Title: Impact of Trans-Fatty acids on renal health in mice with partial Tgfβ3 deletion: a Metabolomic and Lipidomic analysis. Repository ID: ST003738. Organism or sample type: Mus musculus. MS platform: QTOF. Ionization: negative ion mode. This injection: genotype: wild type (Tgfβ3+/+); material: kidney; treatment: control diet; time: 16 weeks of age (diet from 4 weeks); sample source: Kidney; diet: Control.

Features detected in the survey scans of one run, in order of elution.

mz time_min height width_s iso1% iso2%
830.555 10.06 1.9e3 38 55 -
119.010 10.06 1.2e3 8 - -
331.028 10.06 1.0e3 187 - -
577.086 10.08 1.8e3 174 - -
477.067 10.08 1.1e3 152 - -
281.966 10.09 1.6e3 72 - -
221.970 10.09 1.6e3 11 - -
420.844 10.13 1.4e3 10 - -
568.262 10.13 1.4e3 14 - -
549.338 10.14 1.7e3 12 42 -
225.004 10.14 1.2e3 138 - -
558.233 10.16 1.2e3 16 - -
255.943 10.28 1.4e3 27 - -
191.931 10.28 1.2e3 323 - -
561.338 10.28 1.1e3 13 - -
402.976 10.33 1.5e3 246 - -
725.122 10.34 1.6e3 120 - -
282.011 10.36 2.3e3 236 - -
242.944 10.36 1.5e3 107 - -
151.895 10.39 1.1e3 60 - -
146.922 10.39 1.0e3 8 - -
221.975 10.43 1.4e3 10 - -
152.899 10.43 1.2e3 23 - -
255.945 10.44 1.4e3 19 - -
403.049 10.46 1.4e3 180 - -
327.185 10.46 1.2e3 284 - -
429.048 10.51 3.7e3 242 - -
800.130 10.51 1.5e3 304 - -
795.512 10.53 1.2e3 16 - -
322.886 10.53 1.1e3 107 - -
330.031 10.54 1.7e3 179 - -
215.866 10.54 1.3e3 121 - -
794.510 10.58 2.1e3 14 - -
383.353 10.58 1.0e3 22 - -
752.487 10.59 1.2e3 14 - -
235.926 10.61 3.1e3 62 - -
799.140 10.63 1.8e3 201 - -
868.570 10.66 1.4e3 124 - -
430.047 10.68 1.4e3 137 - -
237.020 10.71 1.5e3 171 - -
821.064 10.73 1.1e3 237 - -
744.048 10.74 1.8e3 262 - -
283.009 10.74 1.3e3 101 - -
117.934 10.76 1.0e3 241 - -
742.502 10.79 2.2e3 17 50 -
719.534 10.79 1.2e3 20 - -
226.967 10.79 1.1e3 80 - -
820.064 10.81 1.9e3 253 - -
387.978 10.81 1.1e3 39 - -
240.061 10.81 1.0e3 33 - -
844.569 10.83 1.0e3 134 - -
742.544 10.84 1.7e3 14 41 -
193.030 10.86 1.4e3 247 - -
798.529 10.88 3.6e3 33 52 -
876.604 10.88 2.1e3 14 62 28
818.067 10.89 2.5e3 253 - -
670.030 10.89 1.7e3 257 - -
172.868 10.89 1.3e3 16 - -
804.520 10.89 1.1e3 28 - -
357.028 10.93 2.3e3 241 - -
740.488 10.94 2.3e3 19 49 -
522.993 10.94 1.6e3 123 - -
218.884 10.94 1.2e3 12 - -
355.987 10.96 2.3e3 251 - -
433.969 10.98 1.1e3 149 - -
207.920 10.98 1.1e3 157 - -
221.975 10.99 1.7e3 30 - -
146.922 10.99 1.1e3 7 - -
819.067 11.03 1.6e3 248 - -
865.503 11.04 2.2e3 21 64 -
801.134 11.04 1.4e3 193 - -
804.071 11.06 1.1e3 250 - -
119.010 11.08 1.2e3 6 - -
401.975 11.09 1.3e3 258 - -
846.501 11.09 1.1e3 16 - -
152.900 11.13 1.4e3 51 - -
796.515 11.14 1.1e3 15 - -
746.046 11.16 1.3e3 261 - -
397.227 11.16 1.2e3 436 - -
1068.667 11.16 1.2e3 14 - -
866.550 11.18 1.7e3 45 50 -
817.502 11.19 2.0e3 25 - -
256.952 11.19 1.4e3 30 - -
235.926 11.21 3.1e3 35 - -
818.517 11.21 1.2e3 25 - -
841.505 11.21 1.1e3 19 - -
238.980 11.26 1.1e3 157 - -
292.986 11.28 1.2e3 10 - -
770.507 11.28 1.1e3 26 - -
782.533 11.29 3.5e3 41 44 19
793.501 11.33 1.1e3 20 - -
202.929 11.34 1.1e3 39 - -
974.602 11.36 1.1e3 12 - -
104.929 11.38 1.5e3 279 - -
891.478 11.39 1.4e3 28 48 35
959.527 11.41 1.2e3 13 - -
813.538 11.43 2.2e3 30 57 -
890.473 11.43 1.4e3 27 - -
685.529 11.44 1.4e3 26 46 -
366.907 11.44 1.2e3 275 - -
430.007 11.46 3.0e3 248 - -
256.935 11.51 1.9e3 124 - -
760.558 11.51 1.2e3 13 - -
311.039 11.53 1.0e3 161 - -
449.972 11.54 2.5e3 241 - -
448.976 11.54 2.1e3 240 - -
218.884 11.54 1.5e3 45 - -
292.981 11.54 1.4e3 24 - -
283.009 11.56 1.4e3 136 - -
221.974 11.58 1.8e3 12 - -
255.941 11.58 1.4e3 8 - -
244.972 11.58 1.1e3 86 - -
374.955 11.61 3.8e3 241 - -
225.916 11.61 1.9e3 252 - -
236.968 11.61 1.0e3 155 - -
301.932 11.63 2.4e3 242 - -
765.575 11.64 1.4e3 25 - -
299.026 11.64 1.1e3 78 - -
330.954 11.68 2.7e3 239 - -
329.959 11.68 1.8e3 243 - -
305.862 11.68 1.4e3 257 - -
144.959 11.68 1.1e3 107 - -
503.067 11.69 2.0e3 175 - -
794.532 11.69 1.2e3 21 57 -
182.898 11.71 1.7e3 265 - -
879.088 11.71 1.4e3 200 - -
734.553 11.73 1.6e3 25 - -
733.550 11.78 3.4e3 26 - -
763.561 11.79 1.7e3 27 - -
443.830 11.79 1.5e3 279 - -
266.969 11.79 1.3e3 60 - -
437.815 11.81 1.8e3 512 - -
292.986 11.81 1.4e3 11 - -
103.950 11.81 1.0e3 116 - -
770.530 11.83 1.9e3 20 56 -
221.975 11.84 1.6e3 15 - -
376.951 11.86 2.0e3 214 - -
100.953 11.88 2.1e3 436 - -
578.081 11.88 1.1e3 24 - -
523.990 11.91 1.8e3 230 - -
258.916 11.91 1.7e3 241 - -
327.964 11.96 1.0e3 21 - -
218.884 11.99 1.5e3 41 - -
363.927 11.99 1.4e3 156 - -
377.949 12.01 1.3e3 235 - -
221.971 12.03 1.8e3 12 - -
365.921 12.03 1.1e3 76 - -
369.012 12.04 1.5e3 289 - -
375.844 12.06 1.4e3 291 - -
239.905 12.09 1.3e3 29 - -
180.917 12.11 2.1e3 258 - -
202.929 12.11 1.0e3 66 - -
248.963 12.13 1.1e3 96 - -
521.992 12.14 3.5e3 242 - -
160.842 12.14 1.3e3 119 - -
461.003 12.14 1.2e3 248 - -
281.967 12.18 1.7e3 96 - -
430.047 12.18 1.3e3 107 - -
867.521 12.18 1.3e3 19 69 -
180.900 12.21 3.1e3 452 - -
679.412 12.21 2.4e3 15 52 -
406.861 12.21 1.6e3 238 - -
292.982 12.21 1.5e3 38 - -
467.917 12.23 1.4e3 242 - -
597.012 12.24 1.2e3 247 - -
394.892 12.28 1.5e3 328 - -
371.959 12.28 1.4e3 155 - -
152.900 12.28 1.1e3 114 - -
326.903 12.29 1.6e3 274 - -
183.923 12.29 1.1e3 260 - -
774.529 12.31 1.6e3 22 - -
226.966 12.31 1.0e3 32 - -
598.008 12.34 1.4e3 252 - -
453.788 12.34 1.3e3 255 - -
819.516 12.36 2.0e3 27 - -
221.975 12.36 1.7e3 22 - -
782.532 12.39 2.5e3 22 - -
820.539 12.39 1.5e3 21 54 -
92.902 12.41 1.4e3 198 - -
1038.418 12.46 1.1e3 29 - -
799.532 12.48 1.9e3 22 - -
914.471 12.48 1.6e3 23 - -
915.477 12.49 2.6e3 27 55 -
737.536 12.49 2.4e3 11 46 37
877.523 12.49 1.8e3 25 - -
960.475 12.49 1.7e3 25 - -
783.536 12.49 1.3e3 22 - -
188.933 12.49 1.2e3 258 - -
822.540 12.49 1.1e3 20 - -
906.539 12.49 1.1e3 23 55 -
961.479 12.51 2.0e3 21 - -
387.978 12.51 1.1e3 89 - -
847.490 12.53 2.4e3 24 53 -
771.518 12.53 2.3e3 38 53 -
983.462 12.53 1.3e3 23 - -
897.493 12.53 1.2e3 25 - -
248.964 12.54 1.1e3 50 - -
1009.417 12.56 1.1e3 34 - -
780.517 12.58 2.7e3 19 63 -
146.922 12.58 1.1e3 18 - -
236.968 12.59 1.1e3 90 - -
461.998 12.61 1.1e3 247 - -
221.971 12.66 1.9e3 7 - -
804.481 12.66 1.2e3 22 - -
340.985 12.68 2.2e3 242 - -
740.084 12.68 1.5e3 171 - -
949.504 12.68 1.3e3 12 - -
769.502 12.71 3.6e3 30 45 -
719.487 12.71 1.1e3 24 - -
398.034 12.73 1.2e3 207 - -
431.005 12.74 1.3e3 186 - -
925.506 12.76 1.7e3 18 62 -
957.442 12.81 1.2e3 21 - -
102.934 12.83 2.9e3 435 - -
142.897 12.84 1.1e3 16 - -
395.983 12.88 1.2e3 186 - -
666.006 12.88 1.1e3 204 - -
534.021 12.93 3.1e3 261 - -
336.989 12.93 1.1e3 252 - -
336.862 12.96 2.2e3 249 - -
256.936 12.98 2.2e3 126 - -
770.523 12.99 1.4e3 17 - -
873.158 12.99 1.4e3 142 - -
239.905 13.01 1.7e3 239 - -
308.859 13.01 1.1e3 53 - -
114.949 13.01 1.1e3 55 - -
414.006 13.03 1.2e3 221 - -
848.544 13.04 3.3e3 39 53 -
420.845 13.06 2.3e3 287 - -
465.920 13.06 2.0e3 250 - -
207.921 13.06 1.1e3 75 - -
181.926 13.09 2.7e3 252 - -
451.969 13.09 1.8e3 232 - -
473.400 13.09 1.0e3 53 - -
825.547 13.11 2.7e3 37 - -
650.349 13.11 1.2e3 73 - -
225.005 13.11 1.1e3 27 - -
255.943 13.14 1.8e3 200 - -
664.328 13.14 1.4e3 66 - -
694.482 13.14 1.3e3 16 - -
325.006 13.16 1.1e3 43 - -
878.088 13.18 1.7e3 179 - -
382.989 13.18 1.3e3 197 - -
854.495 13.18 1.3e3 14 58 -
867.541 13.18 1.0e3 20 - -
413.003 13.19 2.6e3 257 - -
281.965 13.19 1.5e3 30 - -
880.085 13.19 1.4e3 203 - -
688.493 13.21 2.6e3 19 - -
444.020 13.21 1.8e3 254 - -
400.973 13.21 1.4e3 234 - -
147.941 13.21 1.3e3 203 - -
368.006 13.23 1.5e3 239 - -
654.299 13.23 1.4e3 52 - -
907.534 13.23 1.1e3 30 - -
793.503 13.26 1.7e3 25 50 -
518.037 13.26 1.5e3 290 - -
535.022 13.26 1.3e3 188 - -
689.495 13.26 1.1e3 20 - -
596.011 13.28 2.2e3 250 - -
747.511 13.28 1.4e3 24 - -
898.560 13.29 1.8e3 30 - -
812.542 13.29 1.1e3 29 - -
764.517 13.31 2.6e3 20 - -
322.886 13.33 1.0e3 56 - -
218.884 13.34 1.8e3 44 - -
899.563 13.34 1.1e3 22 - -
801.548 13.36 3.4e3 45 - -
131.952 13.36 1.3e3 150 - -
460.002 13.38 3.9e3 248 - -
770.507 13.38 1.3e3 34 - -
740.517 13.38 1.1e3 22 - -
456.008 13.39 1.5e3 191 - -
235.926 13.41 3.2e3 201 - -
773.581 13.41 1.7e3 20 - -
572.482 13.41 1.1e3 10 - -
652.474 13.41 1.1e3 9 - -
536.505 13.43 2.7e3 11 40 -
749.415 13.43 1.1e3 7 - -
671.399 13.44 2.5e3 14 50 48
599.500 13.46 1.5e3 13 - -
342.843 13.46 1.2e3 41 - -
822.562 13.49 1.3e3 18 - -
353.864 13.49 1.1e3 28 - -
876.566 13.51 2.1e3 29 - -
296.992 13.51 1.6e3 251 - -
371.005 13.54 1.5e3 348 - -
672.027 13.54 1.3e3 258 - -
521.775 13.54 1.3e3 306 - -
300.937 13.54 1.2e3 247 - -
895.541 13.56 1.2e3 14 - -
295.993 13.58 2.9e3 262 - -
761.581 13.58 2.0e3 16 56 -
609.039 13.58 1.2e3 181 - -
244.973 13.58 1.2e3 54 - -
798.564 13.59 1.4e3 16 - -
281.968 13.61 1.3e3 11 - -
327.184 13.61 1.1e3 181 - -
386.983 13.63 2.1e3 248 - -
990.029 13.63 1.4e3 13 - -
129.868 13.63 1.3e3 79 - -
472.834 13.63 1.3e3 316 - -
759.502 13.63 1.1e3 29 - -
892.088 13.68 2.4e3 194 - -
976.424 13.68 2.0e3 13 72 -
336.859 13.68 1.5e3 12 - -
990.529 13.68 1.5e3 15 69 -
922.480 13.68 1.1e3 29 - -
758.497 13.73 2.3e3 25 - -
898.482 13.73 1.7e3 16 48 -
892.472 13.73 1.1e3 7 - -
975.418 13.73 1.0e3 11 - -
607.041 13.74 3.8e3 360 - -
874.141 13.74 1.7e3 236 - -
927.422 13.74 1.2e3 25 - -
893.463 13.74 1.1e3 12 - -
986.534 13.76 2.3e3 30 61 -
804.477 13.76 1.8e3 18 50 -
1013.521 13.76 1.5e3 23 70 -
891.117 13.76 1.1e3 194 - -
888.121 13.78 2.9e3 212 - -
756.076 13.78 2.7e3 541 - -
1064.477 13.78 2.5e3 31 - -
840.531 13.78 2.0e3 21 55 56
854.572 13.78 2.0e3 19 - -
831.094 13.78 1.9e3 340 56 -
902.529 13.78 1.6e3 33 69 -
815.105 13.78 1.4e3 287 - -
1066.480 13.78 1.1e3 20 - -
105.014 13.79 3.4e3 197 - -
860.438 13.79 2.0e3 17 47 -
876.136 13.79 1.3e3 128 - -
1132.462 13.79 1.0e3 24 - -
906.111 13.81 2.0e3 116 - -
1109.471 13.81 1.3e3 42 71 -
1065.479 13.83 1.5e3 37 - -
999.504 13.83 1.4e3 76 80 72
859.432 13.83 1.4e3 18 - -
1020.410 13.84 1.1e3 18 - -
1055.534 13.84 1.1e3 27 - -
163.925 13.86 3.6e3 769 - -
952.423 13.86 3.3e3 18 49 30
874.482 13.86 2.8e3 19 - -
221.025 13.86 2.4e3 258 - -
951.420 13.86 1.7e3 17 - -
882.429 13.86 1.2e3 30 - -
177.035 13.86 1.1e3 22 - -
980.512 13.88 2.6e3 40 49 -
869.456 13.88 2.1e3 15 49 -
980.937 13.88 1.4e3 309 - -
108.989 13.88 1.2e3 42 - -
720.496 13.88 1.1e3 12 - -
868.464 13.89 1.6e3 19 - -
819.540 13.91 2.1e3 26 - -
875.486 13.91 1.5e3 21 - -
806.570 13.91 1.1e3 24 - -
281.950 13.91 1.1e3 7 - -
741.085 13.93 1.3e3 138 - -
1000.042 13.93 1.3e3 13 - -
979.507 13.94 3.7e3 34 - -
1000.524 13.94 1.6e3 16 - -
932.513 13.94 1.1e3 32 - -
937.610 13.96 1.5e3 15 49 -
723.511 13.96 1.5e3 40 - -
241.058 13.96 1.1e3 19 - -
221.975 13.98 1.7e3 8 - -
267.970 13.98 1.1e3 85 - -
830.094 13.99 3.6e3 134 - -
938.534 13.99 1.9e3 38 - -
792.539 13.99 1.7e3 48 - -
878.527 13.99 1.2e3 31 - -
1040.479 14.01 2.1e3 31 - -
156.895 14.01 1.1e3 238 - -
1004.510 14.04 2.6e3 31 - -
682.057 14.04 2.4e3 279 - -
1017.482 14.04 1.6e3 34 63 -
854.561 14.04 1.4e3 13 - -
889.122 14.06 2.3e3 230 - -
962.533 14.06 2.0e3 33 - -
166.866 14.06 1.6e3 177 - -
584.526 14.06 1.4e3 11 - -
816.524 14.08 1.7e3 68 54 -
1041.484 14.08 1.4e3 45 - -
221.970 14.09 1.8e3 8 - -
895.083 14.09 1.3e3 196 - -
915.446 14.09 1.2e3 49 - -
989.513 14.09 1.1e3 27 - -
907.111 14.09 1.1e3 64 - -
736.549 14.09 1.1e3 28 - -
816.099 14.11 1.2e3 196 - -
963.536 14.11 1.2e3 28 - -
201.896 14.11 1.2e3 155 - -
133.911 14.11 1.1e3 45 - -
1085.472 14.11 1.0e3 32 - -
916.443 14.13 1.5e3 27 - -
1003.509 14.14 3.7e3 32 - -
838.499 14.14 1.4e3 18 - -
822.565 14.16 3.5e3 25 54 -
311.963 14.16 1.9e3 345 - -
1036.553 14.16 1.4e3 12 70 -
